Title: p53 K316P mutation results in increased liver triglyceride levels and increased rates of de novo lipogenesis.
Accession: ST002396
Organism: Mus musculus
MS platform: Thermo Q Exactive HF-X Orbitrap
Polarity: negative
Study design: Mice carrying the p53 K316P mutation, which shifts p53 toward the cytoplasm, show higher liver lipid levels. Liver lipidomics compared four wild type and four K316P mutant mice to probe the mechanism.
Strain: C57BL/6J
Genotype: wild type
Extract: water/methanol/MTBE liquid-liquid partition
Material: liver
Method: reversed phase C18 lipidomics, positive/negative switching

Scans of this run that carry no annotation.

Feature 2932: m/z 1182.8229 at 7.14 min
1182.8193   999
987.6936   351
155.0826   261
197.1291   251
572.0250   238
159.0808   238
320.0338   237

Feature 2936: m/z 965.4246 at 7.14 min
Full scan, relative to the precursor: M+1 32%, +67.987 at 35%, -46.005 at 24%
78.9576   999
755.9386   462
315.1589   417
67.0149   335

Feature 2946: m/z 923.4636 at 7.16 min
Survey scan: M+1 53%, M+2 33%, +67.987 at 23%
302.1875   999
327.2325   875
432.0607   813
815.0446   810
594.6050   787
335.9683   752
405.3360   647

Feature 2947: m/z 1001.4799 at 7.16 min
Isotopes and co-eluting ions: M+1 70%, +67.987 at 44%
302.2380   999
327.2346   576
703.8161   573
277.0093   539

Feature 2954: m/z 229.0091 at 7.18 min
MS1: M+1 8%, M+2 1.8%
229.0090   999

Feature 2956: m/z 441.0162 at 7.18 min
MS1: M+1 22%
441.0161   999
96.9589   58
239.1183   56

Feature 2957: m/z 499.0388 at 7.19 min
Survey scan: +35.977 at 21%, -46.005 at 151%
453.0314   999
302.2410   580
60.9989   468
155.8360   187
337.9412   182
165.1436   180
124.9101   164

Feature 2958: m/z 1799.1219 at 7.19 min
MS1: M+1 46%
302.2377   999
713.2822   546
973.5651   390
1462.5402   344
631.3489   315
359.8264   274
164.5638   255
171.4969   251

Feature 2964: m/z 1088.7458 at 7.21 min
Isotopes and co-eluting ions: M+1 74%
197.1291   999
218.8630   957
155.0813   909
143.1180   699
101.0706   477
1088.7488   441
736.2217   428
144.1012   373
256.2023   353
893.6148   335
143.1551   298
436.1042   276

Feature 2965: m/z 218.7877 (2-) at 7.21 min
198.9815   999
198.9996   991
216.5365   765
170.9869   623
178.9921   473
190.9903   340
154.9909   320
132.9898   310
65.7128   199
87.6796   184
142.4355   182
88.4608   180
118.0349   177
71.2632   171
90.7711   169
82.8029   168
127.5693   157
68.7466   146

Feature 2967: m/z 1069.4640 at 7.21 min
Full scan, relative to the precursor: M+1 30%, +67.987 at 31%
217.3508   999
298.9919   334
217.3728   317
252.6630   265
82.1621   237
223.2704   235
157.1822   231
102.6059   225
94.7174   221

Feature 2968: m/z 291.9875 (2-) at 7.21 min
291.9872   999
228.0249   909
217.3505   116
60.6964   56
217.3275   42
96.3760   34
302.2344   33
193.8683   29
90.7803   27
178.9930   26
278.8092   25
67.5022   24
101.7146   23

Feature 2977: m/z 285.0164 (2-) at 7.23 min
257.0213   999
214.8911   535
264.9860   288
244.9843   211
60.9732   117
60.9698   114
216.9886   93
263.6642   70
281.8175   70
215.2975   69
99.0128   63
204.0142   62
191.8963   58
189.1509   57
189.2319   56
74.2017   55
122.1083   54
154.9091   54
94.4547   53
140.4381   53

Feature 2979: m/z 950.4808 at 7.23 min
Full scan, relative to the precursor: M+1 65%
218.8615   999
218.8841   528
439.0937   377
721.3832   340
737.5502   333
501.8473   306

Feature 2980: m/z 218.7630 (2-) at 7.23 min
198.9805   999
198.9992   923
178.9929   799
170.9871   574
132.9900   362
190.9903   346
154.9918   296
152.9946   284
85.5630   236
60.6398   234
179.0125   233
56.8265   222
148.1296   218
52.5223   207

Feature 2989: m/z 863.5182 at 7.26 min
213.0143   999
60.9869   878
302.2415   636
307.3826   494
78.9658   442

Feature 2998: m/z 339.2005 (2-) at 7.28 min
339.2000   999
215.1261   122
183.0112   83
318.9822   53
60.9070   38
290.9856   34
215.1003   33
278.9853   28
302.2358   25
298.9924   20
87.6443   17
132.0813   17
290.3906   17
103.5817   16
73.4955   16
70.5809   15

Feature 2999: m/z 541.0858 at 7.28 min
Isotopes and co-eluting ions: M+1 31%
497.0966   999
213.0144   825
215.1232   387
215.0964   272
60.9038   158
220.0327   94
329.6960   85
245.0022   80
119.9286   78

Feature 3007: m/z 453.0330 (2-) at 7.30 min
453.0352   999
213.0144   422
215.6100   316
143.0106   168
60.8259   82
392.9783   65
239.0116   46
88.1116   44
97.9131   44
55.7078   42
70.2161   41

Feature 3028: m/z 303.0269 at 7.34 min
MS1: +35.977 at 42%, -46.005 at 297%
257.0217   999
282.9803   347
216.9891   339
262.9924   214
60.9913   191
254.9855   174
283.0039   155
60.9884   110
79.9560   102
177.8972   97

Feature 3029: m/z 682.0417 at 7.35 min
60.9867   999
453.0329   891
50.9802   467
465.4770   414
539.9955   386
59.0343   377
540.0955   362
56.8948   348

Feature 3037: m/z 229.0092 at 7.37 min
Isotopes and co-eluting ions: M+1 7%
229.0091   999

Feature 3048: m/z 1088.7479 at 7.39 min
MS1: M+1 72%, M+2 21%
197.1293   999
143.1178   721
155.0821   710
471.5112   454
910.6566   392
1088.7539   364
923.5488   338
186.1237   317

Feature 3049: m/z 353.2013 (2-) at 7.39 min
353.2005   999
96.9592   290
216.5230   148
312.9912   58
60.7441   54
332.9870   42
266.9861   37
213.2866   32
148.4837   32
73.1658   29
122.9748   29
332.8541   29
72.6299   29
182.4681   28
256.0831   28
316.8282   27
75.1908   27
81.0543   26
77.6519   25
52.0413   24

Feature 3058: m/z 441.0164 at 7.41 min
441.0177   999
218.9697   134
96.9590   80
63.0595   53
227.2271   53
54.0156   49
53.0396   47

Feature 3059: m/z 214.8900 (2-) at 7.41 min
194.9875   999
166.9922   458
60.9286   242
186.8974   230
128.9951   220
195.0055   201
116.9943   187
153.1273   153
125.8724   152
161.9359   123
122.8935   120
127.4846   119
112.7048   118
151.6877   118
95.5861   117
77.3249   113
188.8081   109
97.2143   108
58.6444   106
85.0315   103
53.8894   102

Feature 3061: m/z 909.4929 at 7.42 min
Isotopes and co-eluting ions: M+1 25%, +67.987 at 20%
302.1901   999
84.8943   400
102.1837   396
161.9917   380
118.7496   376

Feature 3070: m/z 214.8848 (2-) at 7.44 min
194.9874   999
166.9919   590
125.8725   247
195.0063   208
128.9949   201
60.9908   179
186.8963   166
116.9951   163
122.8930   141
84.7336   107
53.6930   104
146.6389   104
89.1107   103
60.6454   95

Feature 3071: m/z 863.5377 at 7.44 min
213.0139   999
435.0243   431
160.9033   382
181.8125   322
203.2218   322

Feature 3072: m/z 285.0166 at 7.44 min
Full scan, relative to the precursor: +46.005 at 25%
257.0217   999
264.9896   290
244.9837   226
216.9888   173
256.9922   113
224.9971   93
178.9914   75
101.0218   66
220.0413   66

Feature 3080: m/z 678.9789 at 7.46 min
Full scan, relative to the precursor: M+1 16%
215.1194   999
166.9917   886
60.9064   222
642.7030   126
314.9857   122

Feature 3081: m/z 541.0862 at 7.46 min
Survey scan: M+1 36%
497.0953   999
213.0145   715
195.0232   96
515.7208   82
86.0638   81
243.7705   76
164.0172   74
121.8624   72
521.1846   70
85.9907   70
457.1693   68
51.9691   67

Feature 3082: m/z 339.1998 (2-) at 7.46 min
339.2000   999
216.6909   104
183.0113   91
318.9850   45
60.7329   44
290.9839   40
343.8663   23
200.2542   23
191.1511   21
146.6129   21
56.9441   20
61.2795   20
69.1857   20
203.3264   19
210.2506   19
89.6450   19

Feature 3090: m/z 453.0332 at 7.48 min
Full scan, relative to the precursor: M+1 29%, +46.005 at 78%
453.0347   999
213.0137   549
143.0107   196
239.0117   79
233.8784   76
121.9288   76

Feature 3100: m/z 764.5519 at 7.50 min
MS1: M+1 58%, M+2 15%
764.5485   999
60.9899   354
60.9933   297
737.4233   183
211.9488   171
674.4214   167
352.1232   166
214.9387   162
204.0792   161
112.0614   158
461.3007   154
76.0958   141

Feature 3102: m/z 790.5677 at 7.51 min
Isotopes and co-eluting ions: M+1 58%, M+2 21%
60.9877   999
790.5629   747
302.2343   623
687.3500   400
195.9328   392
115.9370   376
134.0620   354

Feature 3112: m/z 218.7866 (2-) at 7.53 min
198.9990   999
178.9919   946
198.9818   878
154.9919   492
170.9864   479
132.9894   440
60.6409   424
190.9906   286
161.5251   263
159.0045   259
177.2348   257
178.8368   253
106.1930   236
132.0185   232
82.2233   228
70.2136   217
195.8053   217
90.2595   208

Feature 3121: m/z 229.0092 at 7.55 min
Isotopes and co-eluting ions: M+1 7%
229.0094   999

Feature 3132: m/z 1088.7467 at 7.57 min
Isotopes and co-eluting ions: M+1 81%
197.1290   999
256.2036   719
302.1877   665
1088.7380   664
155.0817   600
893.6173   434
143.1185   431
186.1250   385
641.7446   361
367.9956   332
212.8941   331
225.0393   330

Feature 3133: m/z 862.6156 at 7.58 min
60.9920   999
213.0140   763
662.0986   419
143.0371   418
343.7568   409
74.0802   379
127.1030   372

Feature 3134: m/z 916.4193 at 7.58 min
302.1932   999
78.9578   897
520.7711   572
314.2525   560
329.9520   497
216.9909   485
73.9271   482
703.9785   480
77.8968   471

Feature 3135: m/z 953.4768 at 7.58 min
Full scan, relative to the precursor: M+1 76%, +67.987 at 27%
279.2311   999
162.9953   733
283.2526   701
346.2360   628
195.1692   618

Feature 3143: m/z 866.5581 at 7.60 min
60.9894   999
748.6570   616
807.6039   615
501.8704   602
127.9211   562
102.0512   552

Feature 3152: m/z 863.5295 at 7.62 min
213.0143   999
60.9921   722
302.1927   606
435.6987   369
68.9834   336

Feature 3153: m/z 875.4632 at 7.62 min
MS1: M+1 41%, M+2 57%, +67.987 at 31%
279.2338   999
818.2651   648
529.6118   430
195.8650   426

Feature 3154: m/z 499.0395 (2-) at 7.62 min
453.0349   999
60.9915   474
213.0152   197
316.0964   176
384.8945   171
160.2809   169
60.5602   167
90.0775   167
69.4336   164
58.6678   163
79.2385   162

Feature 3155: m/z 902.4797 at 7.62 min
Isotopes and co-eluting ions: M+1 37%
302.2456   999
279.2326   642
753.8601   515
151.1555   460
213.0820   448

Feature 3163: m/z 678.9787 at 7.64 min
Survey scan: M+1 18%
215.1189   999
166.9919   979
60.9066   207
314.9854   137
510.9950   132
60.9098   125
260.7686   117
422.2351   116
645.2723   113
506.1472   102

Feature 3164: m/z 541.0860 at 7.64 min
497.0965   999
213.0141   534
60.9927   116
195.0245   97
316.2582   70
243.1847   67
317.8871   64
209.8726   64

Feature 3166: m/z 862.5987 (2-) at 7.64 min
302.1866   999
61.0000   655
213.0155   531
712.7413   488
60.9967   409
506.6085   345
388.2867   333
115.6079   312
432.4500   309
195.6964   301
204.7383   288
339.0236   272
327.1508   272
65.0869   266
63.6633   258
60.1383   257

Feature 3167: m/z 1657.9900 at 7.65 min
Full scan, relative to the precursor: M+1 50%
279.2330   999
302.2380   616
712.9417   401
605.2091   279
272.7672   271
1578.3226   267
327.2345   258
171.0296   247
138.0180   232
256.0210   228
133.2623   228
254.4545   223

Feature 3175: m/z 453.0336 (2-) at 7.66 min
453.0352   999
213.0142   473
143.0108   253
60.9905   103
302.1867   103
60.9934   89
61.1539   77
475.2948   74
89.8368   71
254.9921   70
299.3085   70
352.9882   68
231.0012   65
292.1243   62
200.9967   62

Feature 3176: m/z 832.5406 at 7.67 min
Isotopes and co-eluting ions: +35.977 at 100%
218.9550   999
60.6415   500
171.5149   454
443.0013   439
92.4008   428
58.5450   413
111.7570   408
226.3752   403
152.9046   400

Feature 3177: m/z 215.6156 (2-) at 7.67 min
125.8722   999
194.9868   686
166.9924   494
157.8624   332
186.8972   288
60.9911   242
122.8932   217
195.0049   215
128.9954   176
200.7260   120
140.6369   111
163.2545   105
167.1811   105
143.6628   101
88.3620   99
57.2472   89

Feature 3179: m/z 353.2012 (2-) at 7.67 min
353.2000   999
96.9589   315
216.5289   94
312.9885   72
216.5043   69
60.7443   53
266.9859   51
305.0804   48
332.9794   45
115.6504   42
255.8428   42
58.8992   41
60.7475   41
374.6358   37
73.9644   36

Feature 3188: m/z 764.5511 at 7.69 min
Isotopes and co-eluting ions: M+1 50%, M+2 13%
764.5522   999
60.9945   251
302.2340   230
382.7315   117
284.0840   114
706.4949   111
292.9613   108
187.0597   99
227.1963   95

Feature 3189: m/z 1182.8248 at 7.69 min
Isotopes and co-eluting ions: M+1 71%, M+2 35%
944.1003   999
417.9628   989
143.1178   959
197.1289   958
111.8788   909
122.0228   821

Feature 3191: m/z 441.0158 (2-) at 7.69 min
441.0170   999
215.6968   353
60.8170   108
96.9592   108
420.9937   61
79.4982   52
114.5805   48

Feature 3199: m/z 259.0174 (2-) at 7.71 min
259.0179   999
213.0142   281
143.0106   98
239.0141   57
211.0164   37
192.9890   29
218.9881   19
163.0168   18
257.0050   15
218.8604   15
190.9924   11
214.0177   11
231.0251   10
60.6413   8
54.6029   7
57.4006   7
56.0666   6
58.5909   6

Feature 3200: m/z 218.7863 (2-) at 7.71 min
178.9928   999
198.9819   804
198.9995   795
170.9869   542
132.9902   485
190.9914   335
225.6295   232
225.6039   211
108.9898   207
64.8864   198
103.3599   191
57.1465   191
154.9922   178
70.8784   175

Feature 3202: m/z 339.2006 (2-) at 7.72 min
339.2003   999
214.9065   150
183.0113   99
214.8808   53
60.9701   51
278.9868   50
318.9824   49
298.9898   46
290.9846   40
302.2369   34
281.0367   31
258.9941   29
220.8094   27
179.1923   24
161.1096   24
135.4526   24
175.5358   24
82.1810   23
50.6850   22
66.4947   21
66.2057   20

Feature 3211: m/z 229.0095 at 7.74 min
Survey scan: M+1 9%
229.0094   999

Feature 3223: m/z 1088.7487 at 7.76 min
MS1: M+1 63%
197.1288   999
143.1189   555
155.0822   485
1088.7584   332
508.3500   275
757.9681   249
127.1088   226
